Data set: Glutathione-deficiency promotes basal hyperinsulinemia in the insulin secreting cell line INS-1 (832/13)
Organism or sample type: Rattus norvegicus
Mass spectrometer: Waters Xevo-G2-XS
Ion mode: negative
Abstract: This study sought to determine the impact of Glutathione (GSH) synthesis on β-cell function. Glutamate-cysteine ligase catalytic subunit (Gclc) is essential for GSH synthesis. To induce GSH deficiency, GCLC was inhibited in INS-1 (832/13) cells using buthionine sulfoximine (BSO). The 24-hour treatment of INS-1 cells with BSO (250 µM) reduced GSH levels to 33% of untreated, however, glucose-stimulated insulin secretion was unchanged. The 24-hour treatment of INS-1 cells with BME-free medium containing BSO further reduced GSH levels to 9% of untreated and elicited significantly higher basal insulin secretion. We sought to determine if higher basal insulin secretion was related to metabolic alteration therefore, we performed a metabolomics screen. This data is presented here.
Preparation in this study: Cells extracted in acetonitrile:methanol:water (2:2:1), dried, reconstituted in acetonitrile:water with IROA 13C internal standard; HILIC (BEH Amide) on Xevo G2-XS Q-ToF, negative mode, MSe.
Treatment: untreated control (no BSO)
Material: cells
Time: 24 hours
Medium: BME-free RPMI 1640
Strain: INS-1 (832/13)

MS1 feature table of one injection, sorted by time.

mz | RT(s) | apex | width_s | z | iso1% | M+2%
331.112 | 358 | 1.3e4 | 5 | - | - | -
403.132 | 358 | 4.1e4 | 3 | 1 | 15 | -
334.113 | 358 | 2.9e4 | 4 | - | - | -
343.116 | 358 | 7.5e3 | 4 | - | - | -
101.023 | 358 | 1.9e4 | 3 | 1 | 5 | -
275.049 | 358 | 1.2e4 | 3 | - | - | -
238.094 | 358 | 9.4e3 | 3 | - | - | -
300.069 | 358 | 6.4e3 | 3 | - | - | -
378.151 | 358 | 5.9e3 | 2 | - | - | -
308.099 | 359 | 6.9e4 | 3 | 1 | 13 | -
583.195 | 359 | 1.6e4 | 3 | 1 | 24 | -
280.273 | 359 | 9.9e3 | 2 | - | - | -
493.166 | 359 | 7.2e3 | 3 | - | - | -
220.082 | 359 | 5.4e3 | 6 | - | - | -
118.049 | 359 | 7.2e4 | 5 | 1 | 5 | -
469.154 | 359 | 2.9e4 | 2 | 1 | 17 | -
228.063 | 359 | 1.7e4 | 3 | 1 | 7 | -
445.600 | 359 | 1.6e4 | 3 | 1 | 16 | -
365.081 | 359 | 1.5e4 | 3 | - | - | -
214.071 | 359 | 1.5e4 | 53 | - | - | -
355.113 | 359 | 1.5e4 | 2 | 1 | 19 | -
188.044 | 359 | 9.5e3 | 3 | - | - | -
251.039 | 359 | 8.8e3 | 2 | - | - | -
540.183 | 359 | 7.4e3 | 3 | 1 | 24 | -
585.158 | 359 | 5.4e3 | 3 | 1 | 25 | -
379.122 | 359 | 2.3e4 | 3 | 1 | 16 | -
166.061 | 359 | 1.9e4 | 3 | - | - | -
107.048 | 359 | 1.6e4 | 3 | 1 | 8 | -
232.082 | 359 | 1.4e4 | 4 | - | - | -
262.091 | 359 | 1.1e4 | 2 | 1 | 14 | -
471.115 | 359 | 5.5e3 | 3 | 1 | 28 | -
418.103 | 359 | 5.3e3 | 2 | - | - | -
282.065 | 360 | 4.0e4 | 8 | 1 | 11 | -
547.783 | 360 | 1.0e4 | 3 | 2 | 67 | -
250.092 | 360 | 5.1e3 | 3 | - | - | -
377.059 | 360 | 2.2e4 | 4 | - | - | -
433.193 | 360 | 1.8e4 | 3 | - | - | -
161.044 | 360 | 1.0e4 | 3 | - | - | -
167.063 | 360 | 5.4e3 | 2 | - | - | -
322.113 | 361 | 2.8e4 | 2 | 1 | 14 | -
272.086 | 361 | 6.8e4 | 2 | 1 | 8 | -
299.099 | 361 | 2.1e4 | 3 | 1 | 14 | -
539.168 | 361 | 2.1e4 | 3 | 1 | 20 | 8
305.099 | 361 | 1.3e4 | 12 | 1 | 15 | -
937.375 | 361 | 1.2e4 | 3 | 1 | 34 | 10
286.103 | 361 | 9.3e3 | 2 | - | - | -
1194.477 | 361 | 7.1e3 | 3 | 1 | 44 | 18
361.137 | 361 | 7.7e4 | 2 | 1 | 11 | -
402.163 | 361 | 7.3e4 | 3 | 1 | 14 | 4
383.114 | 361 | 2.2e4 | 3 | - | - | -
231.060 | 361 | 1.5e4 | 2 | - | - | -
398.119 | 361 | 1.3e4 | 3 | - | - | -
494.192 | 361 | 1.1e4 | 4 | 1 | 21 | 10
245.079 | 361 | 7.1e3 | 2 | - | - | -
411.166 | 361 | 6.8e3 | 3 | 1 | 18 | -
253.009 | 361 | 6.6e3 | 5 | - | - | -
1087.426 | 361 | 6.5e3 | 2 | 1 | 39 | -
375.153 | 361 | 5.7e3 | 3 | - | - | -
242.366 | 362 | 6.2e4 | 1 | - | - | -
197.021 | 362 | 5.2e4 | 3 | 1 | 6 | -
442.125 | 362 | 5.0e4 | 2 | 1 | 12 | 3
226.048 | 362 | 4.0e4 | 3 | - | - | -
316.440 | 362 | 3.5e4 | 2 | - | - | -
830.324 | 362 | 2.5e4 | 2 | 1 | 29 | -
707.192 | 362 | 1.4e4 | 3 | 1 | 20 | -
243.237 | 362 | 1.3e4 | 2 | - | - | -
956.337 | 362 | 1.2e4 | 2 | 1 | 29 | 11
499.180 | 362 | 1.0e4 | 3 | 1 | 19 | -
816.306 | 362 | 9.6e3 | 2 | 1 | 28 | -
964.302 | 362 | 8.1e3 | 3 | 1 | 30 | 11
410.098 | 362 | 7.0e3 | 3 | - | - | -
454.124 | 362 | 5.3e3 | 2 | - | - | -
78.957 | 362 | 7.4e4 | 3 | - | - | -
152.994 | 362 | 4.5e4 | 3 | - | - | -
168.042 | 362 | 1.8e4 | 3 | 1 | 6 | -
185.021 | 362 | 1.3e4 | 3 | - | - | -
257.096 | 362 | 1.1e4 | 2 | - | - | -
417.163 | 362 | 8.0e3 | 3 | - | - | -
942.320 | 362 | 5.8e3 | 3 | 1 | 43 | -
236.076 | 363 | 6.5e4 | 4 | - | - | -
537.207 | 363 | 3.8e4 | 3 | 1 | 18 | -
280.406 | 363 | 3.1e4 | 3 | - | - | -
195.049 | 363 | 6.4e4 | 4 | 1 | 6 | -
116.034 | 363 | 1.6e4 | 4 | 1 | 6 | -
218.067 | 363 | 1.3e4 | 4 | 1 | 10 | -
488.117 | 363 | 5.1e3 | 4 | - | - | -
463.152 | 364 | 7.0e4 | 3 | 1 | 16 | 3
583.195 | 364 | 5.4e4 | 4 | 1 | 21 | -
362.106 | 364 | 1.6e4 | 4 | - | - | -
448.153 | 364 | 5.2e4 | 5 | - | - | -
328.112 | 364 | 3.7e4 | 4 | 1 | 12 | 3
373.121 | 364 | 3.2e4 | 3 | - | - | -
407.128 | 364 | 2.5e4 | 4 | - | - | -
301.101 | 364 | 1.1e4 | 3 | - | - | -
287.084 | 364 | 1.0e4 | 2 | - | - | -
493.164 | 365 | 1.4e4 | 4 | - | - | -
457.153 | 365 | 1.3e4 | 5 | - | - | -
337.112 | 365 | 9.7e3 | 4 | - | - | -
245.115 | 365 | 1.1e4 | 4 | - | - | -
399.142 | 366 | 2.0e4 | 3 | 1 | 15 | 11
446.193 | 366 | 7.5e3 | 11 | 1 | 28 | -
396.116 | 366 | 2.4e4 | 2 | 1 | 18 | -
1180.973 | 366 | 1.0e4 | 3 | 2 | 137 | -
469.153 | 366 | 6.1e3 | 8 | - | - | -
418.186 | 366 | 1.1e4 | 3 | - | - | -
408.161 | 366 | 1.0e4 | 3 | 1 | 19 | -
540.183 | 366 | 6.7e3 | 7 | - | - | -
419.182 | 366 | 5.1e4 | 3 | 1 | 15 | -
365.081 | 366 | 1.4e4 | 6 | 1 | 13 | -
173.092 | 366 | 7.3e3 | 5 | - | - | -
608.791 | 367 | 1.3e4 | 3 | 2 | 63 | -
255.232 | 367 | 5.8e3 | 8 | - | - | -
1142.535 | 367 | 5.4e3 | 3 | 2 | 126 | -
172.957 | 368 | 1.6e4 | 5 | - | - | -
359.124 | 368 | 6.0e3 | 6 | 1 | 25 | -
282.065 | 368 | 5.9e3 | 3 | - | - | -
307.114 | 368 | 9.4e3 | 5 | - | - | -
196.994 | 368 | 6.8e3 | 4 | - | - | -
270.066 | 369 | 6.9e4 | 3 | 1 | 9 | -
154.946 | 369 | 9.3e3 | 5 | - | - | -
255.146 | 369 | 8.9e3 | 1 | - | - | -
374.088 | 369 | 6.8e3 | 4 | - | - | -
286.061 | 369 | 5.5e3 | 5 | - | - | -
230.040 | 369 | 5.2e3 | 3 | - | - | -
182.022 | 369 | 1.6e4 | 4 | 1 | 7 | -
367.107 | 369 | 2.5e4 | 2 | 1 | 14 | -
366.114 | 369 | 7.8e3 | 2 | - | - | -
221.013 | 369 | 6.7e3 | 3 | - | - | -
506.135 | 369 | 6.5e3 | 3 | - | - | -
333.059 | 369 | 6.1e3 | 4 | - | - | -
239.078 | 370 | 5.8e4 | 3 | 1 | 9 | -
161.045 | 370 | 2.3e4 | 3 | - | - | -
225.061 | 370 | 9.6e3 | 3 | - | - | -
658.198 | 370 | 5.0e4 | 2 | 1 | 19 | 6
427.109 | 370 | 1.3e4 | 2 | - | - | -
391.102 | 370 | 8.8e3 | 2 | - | - | -
299.025 | 371 | 2.7e4 | 2 | - | - | -
517.142 | 371 | 2.5e4 | 2 | 1 | 16 | -
615.192 | 371 | 9.7e3 | 2 | 1 | 22 | -
597.191 | 371 | 9.1e3 | 2 | 1 | 23 | -
556.165 | 371 | 9.5e3 | 5 | - | - | -
555.179 | 371 | 6.9e3 | 5 | - | - | -
418.101 | 371 | 3.0e4 | 3 | 1 | 14 | 6
786.978 | 371 | 7.6e3 | 4 | 3 | 93 | -
655.142 | 371 | 5.3e3 | 3 | 1 | 25 | -
688.125 | 372 | 7.7e4 | 3 | 1 | 14 | 4
78.957 | 372 | 5.0e4 | 3 | - | - | -
152.994 | 372 | 3.3e4 | 3 | - | - | -
296.051 | 372 | 2.4e4 | 4 | 1 | 9 | -
140.011 | 372 | 2.3e4 | 3 | - | - | -
903.171 | 372 | 1.9e4 | 2 | 1 | 33 | 22
508.143 | 372 | 1.1e4 | 2 | 1 | 21 | -
214.316 | 372 | 6.3e4 | 3 | - | - | -
1162.203 | 372 | 3.6e4 | 2 | 1 | 27 | 9
442.168 | 372 | 1.7e4 | 2 | 1 | 18 | -
495.158 | 372 | 1.6e4 | 2 | - | - | -
451.300 | 372 | 1.3e4 | 3 | - | - | -
613.140 | 372 | 6.4e3 | 3 | 1 | 25 | -
227.115 | 373 | 7.1e3 | 4 | - | - | -
621.223 | 373 | 6.1e3 | 5 | 1 | 35 | 15
299.025 | 373 | 2.7e4 | 3 | 1 | 6 | -
474.128 | 373 | 1.9e4 | 5 | 1 | 16 | 8
484.143 | 374 | 9.1e3 | 3 | 1 | 16 | -
507.103 | 374 | 3.5e4 | 2 | 1 | 16 | -
909.380 | 374 | 3.2e4 | 3 | 1 | 41 | 15
511.215 | 374 | 2.6e4 | 2 | 1 | 19 | -
931.363 | 374 | 1.0e4 | 3 | 1 | 43 | 17
427.109 | 374 | 9.6e3 | 2 | 1 | 17 | -
382.098 | 374 | 8.0e3 | 2 | - | - | -
391.100 | 374 | 6.8e3 | 3 | 1 | 18 | -
274.177 | 374 | 4.6e4 | 3 | 1 | 12 | -
270.066 | 374 | 3.4e4 | 3 | 1 | 10 | -
454.184 | 374 | 1.7e4 | 3 | 2 | 52 | -
150.022 | 374 | 9.7e3 | 3 | 1 | 7 | -
359.154 | 374 | 8.4e3 | 2 | 1 | 18 | -
520.224 | 374 | 5.9e3 | 3 | - | - | -
196.993 | 374 | 5.8e3 | 8 | - | - | -
320.092 | 375 | 6.5e3 | 3 | - | - | -
240.127 | 375 | 6.5e3 | 3 | - | - | -
121.031 | 375 | 1.5e4 | 3 | - | - | -
473.115 | 375 | 1.5e4 | 3 | - | - | -
436.229 | 375 | 1.3e4 | 3 | 1 | 23 | -
376.102 | 376 | 7.1e4 | 3 | 1 | 11 | 3
117.017 | 376 | 3.8e4 | 3 | - | - | -
256.060 | 376 | 1.5e4 | 3 | - | - | -
248.970 | 376 | 7.0e3 | 5 | - | - | -
238.091 | 376 | 6.7e3 | 1 | - | - | -
281.106 | 376 | 6.7e3 | 3 | - | - | -
201.023 | 376 | 5.3e3 | 10 | - | - | -
496.155 | 376 | 1.3e4 | 2 | 1 | 25 | -
321.055 | 376 | 1.2e4 | 2 | - | - | -
326.093 | 376 | 7.2e3 | 3 | - | - | -
539.171 | 376 | 5.5e3 | 3 | - | - | -
236.076 | 376 | 5.2e4 | 3 | - | - | -
116.034 | 376 | 3.9e4 | 3 | - | - | -
495.144 | 376 | 3.3e4 | 2 | - | - | -
318.080 | 376 | 1.2e4 | 3 | - | - | -
192.086 | 376 | 8.3e3 | 3 | - | - | -
375.100 | 376 | 6.2e3 | 3 | - | - | -
404.127 | 376 | 5.8e3 | 3 | - | - | -
628.330 | 377 | 5.6e3 | 2 | 1 | 23 | -
628.337 | 377 | 6.1e3 | 3 | 1 | 21 | -
567.201 | 377 | 5.2e4 | 3 | - | - | -
589.234 | 377 | 4.2e4 | 3 | - | - | -
566.189 | 377 | 1.8e4 | 3 | - | - | -
588.229 | 377 | 9.5e3 | 3 | - | - | -
470.191 | 377 | 9.5e3 | 3 | - | - | -
520.219 | 377 | 8.6e3 | 3 | - | - | -
508.217 | 377 | 8.3e3 | 2 | 1 | 16 | -
441.164 | 377 | 6.5e3 | 3 | - | - | -
469.185 | 377 | 5.8e3 | 2 | - | - | -
499.216 | 378 | 6.2e4 | 2 | - | - | -
498.215 | 378 | 3.2e4 | 2 | - | - | -
571.238 | 378 | 1.0e4 | 3 | 1 | 14 | 13
497.212 | 378 | 7.7e3 | 3 | - | - | -
477.159 | 378 | 5.5e3 | 5 | - | - | -
389.126 | 378 | 6.6e4 | 3 | - | - | -
415.142 | 378 | 5.8e4 | 3 | - | - | -
188.055 | 378 | 4.9e4 | 3 | 1 | 7 | -
388.122 | 378 | 3.1e4 | 3 | - | - | -
391.123 | 378 | 1.7e4 | 3 | - | - | -
385.133 | 378 | 1.4e4 | 3 | - | - | -
390.121 | 378 | 1.1e4 | 4 | - | - | -
289.103 | 378 | 7.0e3 | 3 | - | - | -
458.190 | 378 | 6.9e3 | 3 | - | - | -
570.231 | 378 | 6.5e3 | 2 | - | - | -
170.044 | 378 | 5.3e3 | 3 | - | - | -
229.085 | 378 | 5.1e3 | 2 | - | - | -
457.157 | 378 | 2.0e4 | 3 | - | - | -
351.142 | 378 | 1.7e4 | 3 | - | - | -
414.139 | 378 | 1.3e4 | 4 | - | - | -
387.119 | 378 | 9.8e3 | 4 | - | - | -
317.081 | 378 | 6.2e3 | 3 | - | - | -
410.159 | 378 | 5.2e3 | 3 | - | - | -
352.146 | 379 | 7.2e4 | 3 | - | - | -
399.154 | 379 | 5.0e4 | 3 | - | - | -
308.118 | 379 | 3.3e4 | 4 | 1 | 17 | -
411.164 | 379 | 3.3e4 | 3 | - | - | -
398.151 | 379 | 2.8e4 | 3 | - | - | -
127.050 | 379 | 2.0e4 | 8 | - | - | -
259.093 | 379 | 1.1e4 | 8 | - | - | -
397.147 | 379 | 7.2e3 | 3 | - | - | -
314.098 | 379 | 7.2e3 | 2 | - | - | -
413.377 | 379 | 5.9e3 | 2 | - | - | -
506.159 | 379 | 2.3e4 | 3 | 1 | 20 | -
386.118 | 379 | 1.6e4 | 3 | - | - | -
434.140 | 379 | 8.7e3 | 3 | - | - | -
596.193 | 379 | 3.8e4 | 3 | 1 | 22 | 6
348.093 | 379 | 1.1e4 | 3 | 1 | 26 | -
620.244 | 379 | 1.1e4 | 3 | 1 | 13 | 10
619.242 | 379 | 6.4e3 | 2 | - | - | -
526.163 | 379 | 5.5e3 | 3 | 1 | 24 | -
299.094 | 379 | 5.3e3 | 5 | - | - | -
555.166 | 380 | 4.2e4 | 3 | 1 | 18 | 5
222.098 | 380 | 3.0e4 | 3 | 1 | 9 | -
465.132 | 380 | 9.0e3 | 2 | - | - | -
525.158 | 380 | 8.6e3 | 3 | - | - | -
255.232 | 380 | 6.8e3 | 13 | 1 | 16 | -
268.095 | 380 | 6.4e3 | 3 | - | - | -
345.092 | 380 | 6.3e3 | 2 | - | - | -
301.072 | 380 | 1.0e4 | 4 | - | - | -
293.099 | 381 | 1.5e4 | 3 | - | - | -
435.125 | 381 | 2.1e4 | 4 | 1 | 25 | -
466.173 | 381 | 1.7e4 | 2 | 1 | 23 | -
104.034 | 381 | 1.3e4 | 5 | - | - | -
324.095 | 381 | 9.6e3 | 3 | - | - | -
642.247 | 381 | 9.4e3 | 2 | - | - | -
504.186 | 381 | 8.2e3 | 4 | - | - | -
641.246 | 381 | 7.9e3 | 2 | - | - | -
500.201 | 382 | 3.9e4 | 2 | 1 | 21 | 5
176.055 | 382 | 2.8e4 | 4 | 1 | 7 | -
299.100 | 382 | 5.6e3 | 3 | - | - | -
287.094 | 382 | 7.3e4 | 2 | - | - | -
168.026 | 382 | 4.5e4 | 5 | 1 | 6 | -
318.074 | 382 | 3.3e4 | 2 | 1 | 16 | -
281.106 | 382 | 2.2e4 | 2 | - | - | -
245.076 | 382 | 1.2e4 | 3 | - | - | -
238.094 | 382 | 9.9e3 | 11 | - | - | -
251.097 | 382 | 9.0e3 | 2 | - | - | -
244.061 | 382 | 6.4e3 | 3 | - | - | -
101.023 | 382 | 5.2e3 | 6 | - | - | -
380.059 | 382 | 4.6e4 | 5 | 1 | 14 | 10
337.061 | 382 | 2.0e4 | 3 | - | - | -
359.046 | 382 | 1.2e4 | 2 | 1 | 12 | -
241.083 | 382 | 1.2e4 | 3 | - | - | -
244.064 | 382 | 6.0e3 | 3 | - | - | -
405.112 | 382 | 5.6e3 | 3 | - | - | -
282.065 | 382 | 5.4e3 | 9 | - | - | -
146.846 | 382 | 3.6e4 | 2 | - | - | -
586.176 | 382 | 3.5e4 | 3 | 1 | 25 | 11
148.049 | 382 | 2.7e4 | 3 | 1 | 17 | 19
128.296 | 382 | 2.4e4 | 2 | - | - | -
304.059 | 382 | 8.8e3 | 3 | - | - | -
268.048 | 382 | 6.4e3 | 3 | - | - | -
331.056 | 382 | 6.3e3 | 3 | - | - | -
151.061 | 383 | 3.3e4 | 3 | - | - | -
572.082 | 383 | 1.2e4 | 2 | 1 | 20 | -
133.051 | 383 | 1.1e4 | 3 | - | - | -
146.381 | 383 | 1.0e4 | 1 | - | - | -
445.371 | 383 | 2.4e4 | 2 | - | - | -
349.071 | 383 | 1.4e4 | 3 | - | - | -
407.168 | 383 | 9.6e3 | 3 | - | - | -
186.077 | 383 | 6.6e3 | 3 | - | - | -
350.056 | 383 | 6.5e3 | 3 | - | - | -
427.145 | 383 | 6.4e3 | 3 | 1 | 32 | -
272.082 | 383 | 5.1e3 | 2 | - | - | -
476.150 | 383 | 6.9e4 | 3 | 1 | 26 | 6
308.420 | 383 | 4.5e4 | 2 | - | - | -
144.066 | 383 | 4.5e4 | 3 | - | - | -
246.097 | 383 | 3.8e4 | 3 | - | - | -
218.067 | 383 | 2.3e4 | 3 | 1 | 10 | -
309.276 | 383 | 2.1e4 | 2 | - | - | -
126.054 | 383 | 1.7e4 | 3 | - | - | -
640.170 | 383 | 1.7e4 | 2 | - | - | -
200.057 | 383 | 1.6e4 | 3 | - | - | -
639.192 | 383 | 1.3e4 | 1 | - | - | -
156.065 | 383 | 1.1e4 | 2 | - | - | -
641.160 | 383 | 9.4e3 | 3 | - | - | -
169.061 | 383 | 5.9e3 | 3 | - | - | -
1030.028 | 383 | 5.8e3 | 3 | 2 | 108 | -
313.115 | 383 | 5.4e3 | 3 | - | - | -
493.112 | 383 | 5.2e3 | 2 | - | - | -
637.220 | 384 | 6.8e4 | 3 | 1 | 28 | -
307.435 | 384 | 6.6e4 | 3 | - | - | -
263.126 | 384 | 6.1e4 | 3 | - | - | -
143.082 | 384 | 2.9e4 | 3 | - | - | -
187.320 | 384 | 1.9e4 | 2 | - | - | -
498.132 | 384 | 1.5e4 | 3 | 1 | 22 | -
325.186 | 384 | 9.3e3 | 4 | 1 | 20 | -
967.329 | 384 | 7.6e3 | 2 | 1 | 37 | -
624.212 | 384 | 6.9e3 | 3 | - | - | -
286.061 | 384 | 6.1e3 | 6 | - | - | -
828.239 | 384 | 6.0e3 | 3 | 1 | 33 | -
393.152 | 384 | 5.8e3 | 2 | 1 | 24 | -
542.114 | 384 | 5.7e3 | 2 | - | - | -
125.071 | 384 | 5.7e3 | 3 | - | - | -
434.995 | 384 | 5.4e3 | 7 | - | - | -
130.049 | 384 | 1.0e4 | 2 | - | - | -
623.221 | 384 | 9.7e3 | 3 | - | - | -
517.178 | 384 | 9.7e3 | 3 | - | - | -
355.120 | 384 | 7.0e3 | 2 | - | - | -
552.185 | 384 | 5.4e3 | 4 | - | - | -
405.163 | 384 | 8.6e3 | 3 | - | - | -
421.077 | 384 | 7.6e3 | 3 | 1 | 41 | -
850.168 | 384 | 6.4e3 | 2 | 1 | 29 | -
391.094 | 385 | 3.9e4 | 2 | 1 | 14 | -
389.117 | 385 | 7.9e3 | 3 | - | - | -
424.577 | 385 | 7.4e3 | 3 | 2 | 40 | -
305.098 | 385 | 7.0e3 | 7 | - | - | -
116.034 | 385 | 1.7e4 | 3 | - | - | -
495.162 | 385 | 6.5e3 | 3 | - | - | -
566.179 | 385 | 7.0e3 | 3 | - | - | -
367.106 | 386 | 5.2e4 | 2 | 1 | 12 | 3
412.144 | 386 | 2.9e4 | 3 | - | - | -
366.109 | 386 | 1.1e4 | 3 | - | - | -
251.097 | 386 | 5.8e3 | 2 | - | - | -
567.190 | 386 | 5.2e3 | 3 | - | - | -
301.066 | 387 | 1.6e4 | 2 | - | - | -
239.068 | 387 | 1.2e4 | 3 | - | - | -
387.151 | 387 | 7.7e3 | 3 | 1 | 21 | -
784.152 | 387 | 1.6e4 | 3 | 1 | 30 | 7
267.110 | 387 | 1.6e4 | 3 | - | - | -
173.056 | 387 | 1.5e4 | 3 | - | - | -
462.135 | 387 | 1.4e4 | 4 | 1 | 22 | -
293.099 | 387 | 4.3e4 | 3 | - | - | -
214.070 | 387 | 1.2e4 | 7 | - | - | -
174.040 | 388 | 6.4e4 | 6 | 1 | 6 | -
262.078 | 388 | 3.0e4 | 3 | - | - | -
471.269 | 388 | 1.1e4 | 3 | 1 | 28 | 7
241.013 | 388 | 5.4e3 | 2 | - | - | -
448.113 | 388 | 3.1e4 | 6 | 1 | 17 | 8
306.077 | 388 | 1.2e4 | 4 | - | - | -
315.100 | 388 | 6.8e3 | 4 | - | - | -
132.295 | 388 | 4.4e4 | 2 | - | - | -
114.018 | 388 | 4.3e4 | 3 | - | - | -
309.031 | 388 | 1.2e4 | 3 | - | - | -
286.106 | 388 | 1.0e4 | 2 | - | - | -
132.790 | 388 | 8.7e3 | 2 | - | - | -
331.013 | 388 | 7.8e3 | 5 | - | - | -
136.042 | 388 | 7.2e3 | 3 | - | - | -
191.018 | 388 | 7.4e3 | 6 | - | - | -
539.111 | 389 | 1.9e4 | 3 | 1 | 22 | 12
320.987 | 389 | 7.4e3 | 5 | 1 | 20 | 42
784.435 | 389 | 6.0e3 | 3 | 1 | 39 | -
323.109 | 389 | 8.3e3 | 3 | - | - | -
364.119 | 390 | 5.6e4 | 3 | 1 | 15 | 6
252.091 | 390 | 1.6e4 | 2 | - | - | -
562.332 | 390 | 9.8e3 | 3 | - | - | -
154.011 | 390 | 6.9e3 | 7 | - | - | -
251.091 | 390 | 6.5e3 | 4 | - | - | -
335.075 | 390 | 2.2e4 | 3 | 1 | 11 | -
572.079 | 390 | 2.2e4 | 2 | 1 | 18 | -
136.963 | 390 | 1.4e4 | 5 | - | - | -
343.057 | 390 | 8.5e3 | 2 | - | - | -
299.068 | 390 | 6.9e3 | 3 | - | - | -
160.024 | 390 | 5.5e3 | 4 | - | - | -
675.767 | 391 | 2.9e4 | 2 | 2 | 77 | -
433.123 | 391 | 8.1e3 | 3 | - | - | -
686.099 | 391 | 7.6e3 | 3 | 1 | 24 | -
197.035 | 391 | 5.4e3 | 2 | - | - | -
